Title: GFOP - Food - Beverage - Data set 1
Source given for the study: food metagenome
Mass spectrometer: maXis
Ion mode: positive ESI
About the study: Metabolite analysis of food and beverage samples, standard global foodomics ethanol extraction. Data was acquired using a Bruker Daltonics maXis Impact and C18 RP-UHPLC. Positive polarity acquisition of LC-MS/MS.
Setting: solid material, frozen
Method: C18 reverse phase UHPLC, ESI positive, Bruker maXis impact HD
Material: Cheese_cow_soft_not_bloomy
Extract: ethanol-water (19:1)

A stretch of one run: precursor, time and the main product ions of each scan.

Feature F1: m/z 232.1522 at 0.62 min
85.0278 <1.000>
86.0279 <0.066>
129.0744 <0.048>
144.0999 <0.126>
173.0772 <0.107>
232.1545 <0.060>

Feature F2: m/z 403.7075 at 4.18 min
70.0654 <0.112>
120.0792 <1.000>
121.0831 <0.069>
141.1005 <0.139>
169.0948 <0.143>
217.1324 <0.261>
219.1470 <0.468>
220.1515 <0.077>
222.1248 <0.053>
245.1112 <0.407>
246.1156 <0.054>
247.1428 <0.324>
300.1688 <0.075>
318.1778 <0.090>

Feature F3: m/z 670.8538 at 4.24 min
136.0733 <0.240>
173.1266 <0.445>
201.1214 <1.000>
217.1316 <0.220>
245.1263 <0.102>
270.1186 <0.309>
300.1902 <0.472>
337.2229 <0.127>
365.2173 <0.128>
480.2556 <0.104>
502.2785 <0.098>
521.2582 <0.098>
634.3293 <0.500>
635.3347 <0.214>

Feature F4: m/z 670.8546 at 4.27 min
120.0793 <0.092>
136.0735 <0.186>
173.1266 <0.596>
201.1218 <1.000>
217.1307 <0.195>
235.1436 <0.114>
245.1244 <0.102>
270.1180 <0.370>
300.1897 <0.443>
337.2241 <0.200>
365.2173 <0.150>
502.2769 <0.125>
634.3323 <0.583>
635.3335 <0.203>

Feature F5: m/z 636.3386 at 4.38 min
166.0513 <1.000>
171.1473 <0.366>
217.1304 <0.161>
227.1023 <0.192>
245.1255 <0.301>
265.1200 <0.410>
326.1674 <0.168>
342.1809 <0.281>
455.2649 <0.332>
472.2913 <0.222>
486.2734 <0.194>
491.2173 <0.606>
583.3244 <0.681>
584.3282 <0.262>

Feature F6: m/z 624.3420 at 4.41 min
331.9503 <0.013>
393.9694 <0.020>
413.9750 <0.015>
415.9724 <0.016>
455.9861 <0.020>
475.9925 <0.021>
477.9892 <0.042>
540.0048 <0.115>
541.0057 <0.013>
558.0152 <0.036>
622.0286 <1.000>

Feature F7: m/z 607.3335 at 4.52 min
136.0736 <0.218>
155.0793 <0.107>
183.1458 <0.111>
185.1619 <0.201>
213.0847 <0.144>
213.1564 <0.128>
217.1320 <0.141>
230.1120 <1.000>
231.1154 <0.120>
245.1262 <0.107>
252.1311 <0.086>
337.2213 <0.292>
365.2173 <0.175>
366.2239 <0.088>

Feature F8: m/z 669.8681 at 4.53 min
120.0776 <0.036>
171.1473 <0.030>
195.1110 <0.030>
199.1417 <0.038>
217.1307 <0.063>
245.1268 <0.085>
279.1698 <0.073>
342.1808 <0.054>
360.1894 <0.042>
376.2224 <0.217>
377.2312 <0.028>
473.2753 <1.000>
474.2785 <0.313>
475.2793 <0.037>

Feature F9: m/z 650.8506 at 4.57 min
155.0793 <0.120>
173.1263 <0.208>
183.1478 <0.117>
201.1212 <0.402>
213.0856 <0.128>
217.1329 <0.076>
230.1114 <1.000>
231.1141 <0.100>
252.1323 <0.099>
300.1898 <0.235>
337.2216 <0.340>
365.2179 <0.213>
594.3242 <0.123>
609.3374 <0.082>

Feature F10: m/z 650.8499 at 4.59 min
70.0659 <0.118>
155.0802 <0.154>
173.1253 <0.287>
201.1210 <0.437>
213.0847 <0.119>
230.1122 <1.000>
245.1260 <0.100>
252.1339 <0.130>
300.1897 <0.226>
337.2207 <0.306>
365.2158 <0.204>
581.3436 <0.100>
594.3260 <0.137>
609.3397 <0.115>

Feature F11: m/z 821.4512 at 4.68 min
115.0852 <0.089>
143.1155 <0.167>
198.1212 <0.145>
226.1161 <0.546>
322.1879 <0.079>
355.1593 <0.422>
454.2270 <0.215>
727.8855 <0.119>
728.3919 <0.115>
736.4000 <1.000>
736.9016 <0.671>
737.4065 <0.391>
737.9041 <0.153>
821.4532 <0.176>

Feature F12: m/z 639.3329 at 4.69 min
126.0503 <0.063>
150.0572 <0.098>
171.1460 <0.246>
199.1411 <0.128>
217.1312 <0.089>
245.1240 <0.074>
417.2107 <0.058>
491.7383 <0.335>
492.2371 <0.131>
492.7363 <0.086>
540.2662 <1.000>
540.7631 <0.517>
541.2663 <0.202>
541.7728 <0.076>

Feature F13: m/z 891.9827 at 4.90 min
227.0999 <0.528>
230.1115 <0.369>
296.1955 <0.380>
326.1699 <0.387>
331.1593 <0.292>
395.2639 <0.246>
475.2220 <0.631>
583.3230 <0.647>
584.3253 <0.273>
626.3523 <0.357>
707.4080 <0.387>
708.4028 <0.214>
725.4209 <1.000>
726.4255 <0.332>

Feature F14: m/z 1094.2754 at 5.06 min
197.1276 <0.047>
263.1367 <0.180>
296.1945 <0.046>
360.1910 <1.000>
361.1934 <0.216>
409.2444 <0.026>
459.2627 <0.045>
620.3392 <0.029>
638.3507 <0.073>
639.3583 <0.026>
834.4706 <0.028>
934.5489 <0.030>
1032.6102 <0.054>
1033.6165 <0.033>

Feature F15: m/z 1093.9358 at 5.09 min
195.1077 <0.026>
197.1301 <0.025>
213.1563 <0.027>
263.1364 <0.170>
264.1402 <0.027>
296.1959 <0.048>
360.1900 <1.000>
361.1932 <0.203>
362.1957 <0.030>
459.2614 <0.064>
638.3550 <0.055>
944.5126 <0.030>
1032.6053 <0.072>
1033.6093 <0.038>

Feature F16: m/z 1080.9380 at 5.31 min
263.1379 <0.212>
264.1428 <0.043>
340.1597 <0.086>
360.1907 <1.000>
361.1938 <0.206>
362.1975 <0.047>
453.2456 <0.067>
459.2607 <0.055>
620.3426 <0.044>
638.3519 <0.068>
924.5068 <0.043>
925.0115 <0.041>
1032.6123 <0.145>
1033.6182 <0.071>

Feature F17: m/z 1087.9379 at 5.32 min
136.0750 <0.047>
169.1328 <0.047>
185.1606 <0.046>
213.1573 <0.046>
263.1360 <0.251>
296.1947 <0.047>
340.1622 <0.110>
360.1906 <1.000>
361.1939 <0.166>
453.2467 <0.070>
620.3384 <0.060>
707.3950 <0.096>
707.8968 <0.096>
708.3943 <0.052>

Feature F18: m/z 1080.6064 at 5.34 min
263.1367 <0.179>
264.1373 <0.045>
340.1608 <0.065>
360.1903 <1.000>
361.1935 <0.241>
459.2637 <0.050>
537.2994 <0.043>
620.3375 <0.039>
638.3470 <0.080>
924.5035 <0.037>
925.0082 <0.047>
933.5363 <0.065>
1032.6124 <0.145>
1033.6128 <0.064>

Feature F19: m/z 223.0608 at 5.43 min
149.0105 <0.128>
190.9985 <0.429>
207.0286 <0.438>
209.0102 <1.000>

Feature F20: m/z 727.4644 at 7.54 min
727.4612 <1.000>

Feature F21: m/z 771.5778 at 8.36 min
146.9784 <0.100>
184.0711 <1.000>
185.0769 <0.089>
195.0010 <0.045>
196.0688 <0.130>
504.3537 <0.026>
577.5181 <0.064>
578.5282 <0.043>
599.4990 <0.087>
627.5371 <0.027>
723.4950 <0.082>
724.4955 <0.034>
760.5866 <0.107>
761.5961 <0.039>

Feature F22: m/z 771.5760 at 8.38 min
146.9789 <0.133>
184.0715 <1.000>
185.0727 <0.055>
195.0018 <0.043>
196.0703 <0.181>
478.3279 <0.042>
577.5118 <0.033>
578.5212 <0.029>
599.5002 <0.124>
600.5037 <0.029>
723.4958 <0.091>
724.4887 <0.044>
760.5894 <0.109>
761.5890 <0.067>

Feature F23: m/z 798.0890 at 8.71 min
146.9798 <0.317>
184.0719 <1.000>
196.0711 <0.196>
504.3432 <0.174>
599.5021 <0.087>
603.5354 <0.122>
604.5344 <0.082>
625.5154 <0.171>
723.4958 <0.081>
749.5131 <0.196>
750.5146 <0.105>
782.5741 <0.153>
783.5743 <0.077>
786.6007 <0.150>

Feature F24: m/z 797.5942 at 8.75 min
86.0959 <0.076>
146.9794 <0.249>
184.0710 <1.000>
185.0747 <0.066>
196.0705 <0.161>
504.3451 <0.207>
603.5352 <0.118>
625.5165 <0.157>
626.5190 <0.099>
723.4977 <0.113>
749.5059 <0.184>
782.5705 <0.127>
783.5668 <0.069>
786.5991 <0.143>

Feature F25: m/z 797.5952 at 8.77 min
146.9802 <0.286>
184.0716 <1.000>
196.0713 <0.209>
504.3438 <0.241>
505.3490 <0.075>
577.5186 <0.090>
603.5374 <0.117>
625.5170 <0.169>
723.4972 <0.083>
749.5090 <0.230>
782.5725 <0.172>
783.5718 <0.072>
786.6027 <0.179>
787.6073 <0.091>

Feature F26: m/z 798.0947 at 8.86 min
146.9790 <0.236>
184.0707 <1.000>
185.0744 <0.065>
196.0710 <0.250>
504.3445 <0.146>
577.5211 <0.066>
603.5314 <0.138>
625.5159 <0.122>
626.5262 <0.060>
723.4957 <0.052>
749.5046 <0.129>
750.5110 <0.071>
782.5739 <0.081>
786.6009 <0.145>

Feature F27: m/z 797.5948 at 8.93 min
146.9794 <0.231>
184.0713 <1.000>
185.0745 <0.055>
196.0721 <0.297>
504.3462 <0.145>
577.5192 <0.037>
603.5372 <0.099>
625.5165 <0.170>
749.5045 <0.106>
750.5107 <0.087>
782.5644 <0.092>
783.5722 <0.069>
786.6021 <0.139>
787.6071 <0.065>

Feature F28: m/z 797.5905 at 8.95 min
146.9796 <0.283>
184.0708 <1.000>
185.0749 <0.088>
195.0004 <0.054>
196.0713 <0.246>
504.3443 <0.191>
603.5351 <0.116>
625.5187 <0.161>
626.5209 <0.069>
749.5101 <0.133>
750.5104 <0.111>
782.5696 <0.072>
786.5984 <0.130>
787.6155 <0.086>

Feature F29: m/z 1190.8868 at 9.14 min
146.9794 <0.149>
184.0716 <1.000>
185.0742 <0.072>
625.5145 <0.117>
749.5091 <0.264>
750.5153 <0.091>
782.5687 <0.153>
783.5696 <0.094>
786.6038 <0.412>
787.6062 <0.223>
788.6018 <0.063>
808.5848 <0.924>
809.5882 <0.425>
810.5972 <0.129>

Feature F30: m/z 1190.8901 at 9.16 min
146.9789 <0.107>
184.0712 <1.000>
185.0736 <0.054>
603.5380 <0.052>
625.5133 <0.125>
749.5107 <0.201>
750.5132 <0.102>
782.5698 <0.157>
783.5717 <0.072>
786.6038 <0.422>
787.6052 <0.212>
808.5821 <0.892>
809.5848 <0.473>
810.5968 <0.088>
